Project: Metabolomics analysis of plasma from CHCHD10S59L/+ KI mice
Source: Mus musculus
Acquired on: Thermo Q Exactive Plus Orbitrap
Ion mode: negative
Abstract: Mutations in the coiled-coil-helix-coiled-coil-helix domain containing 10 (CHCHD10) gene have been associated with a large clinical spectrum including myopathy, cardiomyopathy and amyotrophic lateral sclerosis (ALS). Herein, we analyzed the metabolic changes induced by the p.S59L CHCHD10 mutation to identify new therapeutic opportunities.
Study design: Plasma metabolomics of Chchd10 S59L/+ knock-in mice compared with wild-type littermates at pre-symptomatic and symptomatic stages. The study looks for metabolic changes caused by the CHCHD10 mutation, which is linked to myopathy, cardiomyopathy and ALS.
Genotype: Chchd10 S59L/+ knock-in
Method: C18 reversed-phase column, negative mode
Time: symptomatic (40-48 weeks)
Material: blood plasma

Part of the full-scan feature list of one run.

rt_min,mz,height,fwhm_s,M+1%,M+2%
6.93,118.926,2.7e5,1,-,-
6.95,293.115,1.0e6,3,16,-
6.95,144.923,8.7e5,11,-,-
6.96,118.926,2.7e5,2,-,-
6.96,251.114,2.7e5,8,-,-
6.96,220.061,1.6e5,4,-,-
6.97,143.070,2.1e5,3,-,-
6.98,145.076,4.2e5,5,11,-
6.99,118.926,2.9e5,1,-,-
7.01,118.926,2.7e5,1,-,-
7.01,158.081,4.0e5,4,9,-
7.02,190.982,5.9e5,10,-,-
7.02,90.932,2.2e5,121,-,-
7.02,311.173,1.5e5,3,15,-
7.03,118.926,2.7e5,2,-,-
7.03,109.028,7.0e5,9,7,-
7.04,144.923,8.3e5,8,-,-
7.05,146.960,3.4e5,31,-,-
7.06,311.125,2.4e5,4,17,-
7.06,246.992,2.3e5,8,-,-
7.06,134.864,1.9e5,193,-,-
7.06,267.135,1.6e5,3,-,-
7.06,157.050,1.6e5,6,-,-
7.09,425.103,7.3e5,3,22,4
7.10,117.918,2.5e5,15,-,-
7.10,109.028,4.0e5,3,-,-
7.10,96.968,3.8e5,110,-,-
7.10,277.977,1.6e5,4,-,-
7.11,118.926,3.1e5,9,-,-
7.11,308.009,2.8e5,3,13,-
7.11,368.979,1.5e5,3,-,-
7.11,236.010,2.7e5,4,15,32
7.11,314.026,1.6e5,4,-,-
7.13,68.994,6.6e5,297,-,-
7.15,234.077,1.7e5,3,18,-
7.19,144.923,9.1e5,8,-,-
7.19,261.008,6.5e5,6,-,-
7.21,118.926,2.7e5,5,-,-
7.21,220.061,1.6e5,4,-,-
7.22,157.862,2.7e5,32,-,-
